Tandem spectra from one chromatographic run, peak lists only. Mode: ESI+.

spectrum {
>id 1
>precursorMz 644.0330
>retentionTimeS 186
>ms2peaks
[224.0067:1191]
[280.9114:1231]
[295.1413:1151]
[337.2048:1350]
[406.4627:1270]
[540.0059:1707]
[582.0118:3374]
[602.0134:2025]
[641.0042:10000]
[641.4988:1905]
}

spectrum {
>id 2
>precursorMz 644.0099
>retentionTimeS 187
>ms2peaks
[382.0323:422]
[474.9419:453]
[559.0213:453]
[601.9985:1041]
[603.0175:558]
[627.1390:468]
[641.0098:1749]
[641.5059:1810]
[642.0026:483]
[644.0092:10000]
}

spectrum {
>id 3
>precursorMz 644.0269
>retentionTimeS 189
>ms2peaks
[321.6838:2051]
[352.8813:1898]
[453.8978:2102]
[517.9971:1898]
[599.9542:2000]
[602.0501:3896]
[638.9678:2205]
[639.9022:1948]
[641.0123:10000]
[641.2921:2922]
}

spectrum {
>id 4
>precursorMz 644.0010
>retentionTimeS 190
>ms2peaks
[189.0019:972]
[493.9887:823]
[591.9297:1147]
[601.3408:1571]
[602.0258:2095]
[603.1368:848]
[637.9792:997]
[641.0051:7505]
[641.3153:1396]
[644.0103:10000]
}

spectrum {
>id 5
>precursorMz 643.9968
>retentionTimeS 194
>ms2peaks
[254.9368:6664]
[284.9268:3793]
[287.1174:3677]
[347.0564:3564]
[521.9993:3907]
[529.0770:4368]
[565.0799:4252]
[602.0213:7241]
[641.0143:10000]
[641.5049:3793]
}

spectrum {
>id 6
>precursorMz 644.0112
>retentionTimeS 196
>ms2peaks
[258.8803:967]
[406.0351:638]
[436.7581:580]
[500.9521:657]
[602.0204:3132]
[606.0131:948]
[622.0353:774]
[640.9918:1257]
[641.4990:1315]
[644.0143:10000]
}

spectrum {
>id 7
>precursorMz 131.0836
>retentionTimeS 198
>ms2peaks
[86.0947:3916]
[91.0503:958]
[105.0665:620]
[113.9589:789]
[115.0390:451]
[122.0164:1212]
[131.0840:10000]
}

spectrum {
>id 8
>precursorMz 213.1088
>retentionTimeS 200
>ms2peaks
[84.9612:1024]
[106.9980:392]
[125.0977:497]
[131.9324:783]
[143.9937:527]
[149.9455:693]
[162.0066:452]
[177.1168:392]
[209.0006:482]
[213.1088:10000]
}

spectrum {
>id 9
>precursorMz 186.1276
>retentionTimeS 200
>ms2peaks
[91.9507:920]
[100.0590:920]
[121.0729:1016]
[127.0942:1650]
[145.1068:1714]
[146.9626:1047]
[163.1134:10000]
[164.0665:1270]
[181.1204:1079]
[181.9506:857]
}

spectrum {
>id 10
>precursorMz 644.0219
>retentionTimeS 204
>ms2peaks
[246.9226:500]
[379.0234:594]
[389.0208:562]
[441.1499:562]
[602.0131:1406]
[608.0327:547]
[640.9459:484]
[640.9993:1172]
[641.3328:765]
[644.0141:10000]
}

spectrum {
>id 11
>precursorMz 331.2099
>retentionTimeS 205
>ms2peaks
[91.0766:1182]
[207.1113:813]
[209.9880:887]
[227.2006:1232]
[246.9040:813]
[262.9214:739]
[308.0110:739]
[315.9001:862]
[329.2038:1059]
[331.2077:10000]
}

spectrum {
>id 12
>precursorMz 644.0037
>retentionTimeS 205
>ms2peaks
[195.9085:712]
[244.9292:1272]
[347.8498:764]
[350.8668:840]
[514.5245:891]
[548.7609:1094]
[602.0167:2468]
[602.9928:1018]
[641.0085:2622]
[644.0065:10000]
}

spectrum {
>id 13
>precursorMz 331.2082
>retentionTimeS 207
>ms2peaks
[142.9974:267]
[177.0866:221]
[257.0807:257]
[258.8895:257]
[269.9877:331]
[273.1413:257]
[289.1631:239]
[304.8495:239]
[329.1924:1011]
[331.2082:10000]
}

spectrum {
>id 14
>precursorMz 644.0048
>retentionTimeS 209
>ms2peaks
[254.9351:3951]
[275.0172:3087]
[288.9402:3087]
[290.9221:3210]
[499.9928:3087]
[514.9781:3087]
[602.0191:8148]
[641.0034:6421]
[641.0992:3456]
[642.0027:10000]
}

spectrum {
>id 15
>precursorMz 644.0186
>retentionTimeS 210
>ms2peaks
[80.9464:2720]
[165.0196:2480]
[371.8833:3440]
[439.3473:2880]
[516.5777:4000]
[602.0297:6640]
[617.9631:2640]
[637.9806:2960]
[640.9990:10000]
[641.5114:9600]
}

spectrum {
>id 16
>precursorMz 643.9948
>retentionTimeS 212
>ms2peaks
[79.0232:3228]
[227.9827:2677]
[258.8810:2440]
[432.9706:2204]
[448.8481:2598]
[539.9966:2048]
[602.0216:9292]
[640.9390:2598]
[641.0061:10000]
[642.0035:2362]
}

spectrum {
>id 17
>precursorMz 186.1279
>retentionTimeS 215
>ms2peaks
[77.0064:810]
[93.0329:1002]
[107.0535:746]
[127.0943:3433]
[128.0941:746]
[145.1033:1642]
[163.1150:10000]
[180.1109:810]
[181.1250:4946]
[186.1275:2302]
}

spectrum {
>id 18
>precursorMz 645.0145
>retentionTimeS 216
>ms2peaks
[287.2007:5295]
[309.1844:6272]
[314.9500:4705]
[362.8741:5687]
[372.9469:6272]
[540.4158:4903]
[615.2660:5687]
[641.5106:7843]
[642.5373:8429]
[645.0073:10000]
}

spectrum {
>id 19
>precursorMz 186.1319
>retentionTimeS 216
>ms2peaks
[79.0237:847]
[93.0374:1270]
[131.0865:802]
[134.0207:1069]
[145.1039:1202]
[145.9330:779]
[161.1008:869]
[163.1133:10000]
[164.1202:757]
[181.1240:4631]
}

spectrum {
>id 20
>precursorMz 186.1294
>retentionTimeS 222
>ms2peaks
[75.0209:1636]
[83.0843:1111]
[107.0489:988]
[127.0928:4692]
[142.9645:926]
[145.1022:4443]
[163.1184:10000]
[165.1128:988]
[181.1274:5029]
[183.1269:864]
}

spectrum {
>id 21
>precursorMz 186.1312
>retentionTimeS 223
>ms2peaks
[75.0261:1160]
[107.0507:870]
[121.0651:1014]
[127.0926:1925]
[128.0988:1324]
[145.1033:5259]
[163.1145:10000]
[181.1231:4761]
[182.1239:1284]
[186.1334:931]
}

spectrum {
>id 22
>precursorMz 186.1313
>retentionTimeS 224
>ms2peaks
[76.0304:699]
[85.0451:659]
[119.9845:720]
[127.0946:2593]
[145.1022:1749]
[163.1142:10000]
[164.1143:1440]
[181.1230:2242]
[182.1262:679]
[186.1310:2140]
}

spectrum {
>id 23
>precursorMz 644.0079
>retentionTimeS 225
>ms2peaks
[232.9828:1068]
[252.0273:1100]
[336.9492:1165]
[354.9471:1003]
[438.9778:939]
[474.7531:971]
[602.0218:2427]
[637.9704:1003]
[641.0115:1198]
[644.0076:10000]
}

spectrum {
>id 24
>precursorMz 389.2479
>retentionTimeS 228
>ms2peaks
[113.1318:426]
[133.9689:500]
[188.1044:426]
[189.0106:471]
[204.9668:426]
[228.1350:412]
[229.0437:485]
[353.9347:412]
[363.9310:471]
[389.2503:10000]
}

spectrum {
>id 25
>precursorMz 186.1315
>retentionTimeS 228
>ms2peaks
[84.9584:648]
[89.0374:1097]
[107.0464:648]
[118.9442:1047]
[119.9746:648]
[127.0889:848]
[145.1336:848]
[163.1158:10000]
[181.1217:2269]
[181.9508:873]
}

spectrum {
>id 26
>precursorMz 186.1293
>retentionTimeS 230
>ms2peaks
[89.0411:722]
[103.0628:764]
[105.9327:658]
[107.0566:786]
[123.1199:934]
[127.0943:892]
[145.1062:2017]
[163.1144:10000]
[164.1178:743]
[181.1293:4331]
}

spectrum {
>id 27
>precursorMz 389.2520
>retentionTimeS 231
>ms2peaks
[99.0738:594]
[133.9675:561]
[201.1582:627]
[204.0424:792]
[231.0712:578]
[251.1959:561]
[301.3654:578]
[356.9974:544]
[387.2338:2443]
[389.2500:10000]
}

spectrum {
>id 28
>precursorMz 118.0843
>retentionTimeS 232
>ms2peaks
[100.0766:587]
[115.0492:1219]
[118.0852:10000]
}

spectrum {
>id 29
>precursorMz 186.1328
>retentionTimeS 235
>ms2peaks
[75.0233:1327]
[79.0200:944]
[99.0591:1531]
[131.0878:842]
[142.0239:893]
[145.1035:2142]
[161.0906:995]
[163.1142:10000]
[181.1232:2576]
[186.1316:2271]
}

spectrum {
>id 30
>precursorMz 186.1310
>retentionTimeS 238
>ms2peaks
[83.0864:1125]
[127.0929:2605]
[145.1053:2568]
[163.1133:10000]
[164.1130:562]
[171.0695:428]
[181.1252:2922]
[182.1293:734]
[186.1296:1321]
}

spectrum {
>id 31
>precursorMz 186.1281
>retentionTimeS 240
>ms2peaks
[89.0404:815]
[117.9790:761]
[127.0939:2988]
[145.1025:3696]
[157.9654:761]
[161.0916:652]
[163.1143:10000]
[164.1200:707]
[181.1223:4104]
[186.1303:1848]
}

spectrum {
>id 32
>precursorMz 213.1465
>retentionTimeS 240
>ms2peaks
[84.9595:1487]
[107.0485:743]
[125.0104:718]
[143.9969:1897]
[150.8721:923]
[162.0019:615]
[179.0228:641]
[202.0965:897]
[203.8809:743]
[213.1466:10000]
}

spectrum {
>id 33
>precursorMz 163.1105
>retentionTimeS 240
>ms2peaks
[79.0219:5078]
[85.0428:2922]
[107.0122:5845]
[107.0670:4922]
[127.0975:3384]
[134.9805:2615]
[139.9825:3076]
[144.1846:3999]
[149.0631:10000]
[149.9778:3538]
}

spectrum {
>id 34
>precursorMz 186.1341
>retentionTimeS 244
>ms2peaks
[97.0468:718]
[121.0691:754]
[127.0935:2285]
[145.1038:2094]
[163.1139:10000]
[165.1219:419]
[181.1241:3755]
[186.1310:634]
}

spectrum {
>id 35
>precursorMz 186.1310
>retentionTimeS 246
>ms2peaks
[75.0248:1257]
[79.0192:579]
[107.0521:604]
[121.0429:440]
[127.0927:2542]
[145.1022:2277]
[163.1140:10000]
[163.9374:465]
[181.1257:4490]
[186.1334:1144]
}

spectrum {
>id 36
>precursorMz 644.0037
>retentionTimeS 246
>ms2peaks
[135.0831:901]
[136.0072:930]
[235.8959:988]
[324.9751:1163]
[326.0445:843]
[332.0201:727]
[422.9695:814]
[641.0021:4216]
[641.5072:1366]
[644.0126:10000]
}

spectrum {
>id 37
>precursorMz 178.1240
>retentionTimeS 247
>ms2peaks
[91.0493:1111]
[119.0480:1736]
[135.9115:1597]
[149.0128:695]
[154.9492:798]
[172.9536:729]
[178.1216:10000]
}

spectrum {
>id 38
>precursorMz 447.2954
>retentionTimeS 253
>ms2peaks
[118.0886:582]
[202.0447:1053]
[205.1444:637]
[230.8706:609]
[267.1903:859]
[357.2228:554]
[386.8506:526]
[399.1883:554]
[445.2755:1884]
[447.2893:10000]
}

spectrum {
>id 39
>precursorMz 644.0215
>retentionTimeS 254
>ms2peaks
[324.1791:4576]
[329.9469:4239]
[342.8496:6105]
[414.8479:4746]
[521.0312:4746]
[602.0035:6949]
[604.0436:4916]
[607.9428:5424]
[641.0063:10000]
[641.2379:4916]
}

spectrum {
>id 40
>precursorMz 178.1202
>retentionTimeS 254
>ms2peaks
[119.0510:1040]
[172.5558:1074]
[178.1241:10000]
}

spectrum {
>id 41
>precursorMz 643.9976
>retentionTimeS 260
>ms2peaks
[141.9980:6326]
[254.1413:6531]
[363.4096:5919]
[393.0848:6736]
[603.7804:6125]
[618.9835:5919]
[622.0325:6125]
[641.0194:10000]
[641.1503:5714]
[641.4987:9590]
}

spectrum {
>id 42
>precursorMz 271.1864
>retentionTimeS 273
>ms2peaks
[121.1022:923]
[146.9962:828]
[156.0882:860]
[183.0336:573]
[193.0393:605]
[208.1428:892]
[210.8535:701]
[211.0292:828]
[231.0092:701]
[271.1882:10000]
}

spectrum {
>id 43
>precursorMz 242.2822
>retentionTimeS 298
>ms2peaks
[83.0225:1188]
[111.0781:829]
[125.0821:884]
[156.0704:580]
[183.0339:801]
[217.0936:718]
[218.1286:1381]
[223.1680:690]
[242.2855:10000]
}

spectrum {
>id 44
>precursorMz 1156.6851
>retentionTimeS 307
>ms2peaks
[356.2227:2676]
[425.2404:1927]
[443.2500:1859]
[538.3243:2539]
[541.2969:1655]
[601.3506:1497]
[669.4285:2063]
[858.5071:1451]
[945.5313:2335]
[1156.6855:10000]
}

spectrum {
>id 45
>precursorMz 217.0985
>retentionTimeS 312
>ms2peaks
[83.0832:662]
[129.0752:1171]
[131.9759:712]
[133.9292:636]
[133.9643:611]
[147.0778:789]
[153.9380:560]
[156.9768:662]
[163.1446:738]
[217.1022:10000]
}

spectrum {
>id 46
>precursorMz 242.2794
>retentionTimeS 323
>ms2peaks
[82.0717:6251]
[103.0348:4585]
[160.9388:3334]
[201.0023:10000]
[222.8938:3334]
}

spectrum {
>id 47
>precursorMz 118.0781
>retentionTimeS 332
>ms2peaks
[117.9431:1044]
[117.9593:445]
[118.0601:600]
[118.0850:10000]
}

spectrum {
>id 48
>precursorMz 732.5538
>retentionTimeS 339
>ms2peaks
[99.0778:1578]
[117.0844:3420]
[175.1326:3157]
[211.9472:2434]
[437.1805:1776]
[482.1131:1842]
[663.4371:2172]
[690.4647:1644]
[715.5306:2302]
[732.5449:10000]
}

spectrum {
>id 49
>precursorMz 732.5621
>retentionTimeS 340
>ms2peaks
[101.0940:2421]
[117.0898:10000]
[131.0712:2736]
[151.0367:2736]
[231.1371:2947]
[232.8406:2947]
[289.2003:2421]
[363.2419:2630]
[473.0451:3156]
[716.5150:2736]
}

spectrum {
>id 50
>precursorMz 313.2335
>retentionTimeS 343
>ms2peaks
[107.0838:497]
[161.1285:497]
[163.1122:572]
[168.8595:696]
[177.1467:547]
[178.2201:771]
[197.1594:597]
[279.2343:671]
[311.3161:497]
[313.2377:10000]
}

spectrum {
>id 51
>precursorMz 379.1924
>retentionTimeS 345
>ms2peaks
[95.0113:1207]
[113.0959:1207]
[117.0707:1069]
[133.0855:690]
[217.0068:1000]
[321.1247:724]
[331.9604:931]
[336.1865:724]
[359.2000:1138]
[379.1887:10000]
}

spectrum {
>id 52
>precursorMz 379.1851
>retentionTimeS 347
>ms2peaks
[99.1144:951]
[117.0703:807]
[135.1035:1066]
[155.0562:807]
[189.1288:1210]
[224.9789:836]
[239.0716:922]
[249.8463:807]
[317.2136:922]
[379.1872:10000]
}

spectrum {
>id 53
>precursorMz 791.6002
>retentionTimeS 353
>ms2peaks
[117.0895:6151]
[132.9874:4808]
[175.1343:7886]
[233.1873:8460]
[273.1785:4230]
[563.0519:6730]
[575.0193:5578]
[582.4308:5384]
[716.4388:5384]
[791.6005:10000]
}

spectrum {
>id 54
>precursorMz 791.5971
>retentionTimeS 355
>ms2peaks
[117.0916:10000]
[233.1688:5715]
[260.8784:4430]
[349.2582:3573]
[419.2641:3430]
[431.2518:4143]
[437.1907:4288]
[506.4503:3573]
[771.1407:3860]
[772.0646:3715]
}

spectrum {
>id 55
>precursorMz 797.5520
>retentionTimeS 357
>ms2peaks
[371.7728:470]
[483.3317:438]
[495.2355:405]
[504.9973:583]
[717.8775:421]
[765.2999:438]
[795.3116:535]
[795.4594:535]
[795.5476:10000]
[797.5560:2869]
}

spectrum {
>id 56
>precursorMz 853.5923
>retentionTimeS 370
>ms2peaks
[397.3000:755]
[437.2107:862]
[513.2687:620]
[527.1783:620]
[666.8464:755]
[750.0013:889]
[797.2641:674]
[841.6644:782]
[850.6114:755]
[853.5827:10000]
}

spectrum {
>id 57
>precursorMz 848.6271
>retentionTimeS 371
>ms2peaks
[117.0866:6410]
[135.1172:7952]
[164.9296:6928]
[184.0767:7440]
[268.2330:7181]
[291.2081:7952]
[305.1911:9488]
[445.2926:5642]
[529.0092:5898]
[806.9951:10000]
}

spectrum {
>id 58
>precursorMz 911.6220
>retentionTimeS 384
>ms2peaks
[284.8680:677]
[306.0591:651]
[339.2915:677]
[459.9486:677]
[560.9139:677]
[608.8860:729]
[622.0285:1120]
[666.0727:677]
[907.6985:964]
[911.6267:10000]
}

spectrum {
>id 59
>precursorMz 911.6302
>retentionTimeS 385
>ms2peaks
[118.0870:746]
[142.9462:836]
[184.0720:836]
[214.1543:746]
[291.2252:1134]
[454.2441:717]
[482.8515:657]
[771.4794:687]
[892.9307:687]
[911.6340:10000]
}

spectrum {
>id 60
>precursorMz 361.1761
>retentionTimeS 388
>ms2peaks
[123.1186:681]
[149.0258:1119]
[193.9312:560]
[195.1304:560]
[222.0987:827]
[277.8251:560]
[305.2581:779]
[338.0002:876]
[359.1979:1022]
[361.1759:10000]
}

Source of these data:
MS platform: maXis
Study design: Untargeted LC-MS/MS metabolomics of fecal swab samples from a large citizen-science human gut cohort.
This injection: run type: blank
Study: AmericanGut3K dataset
Keywords: Fecal
Accession: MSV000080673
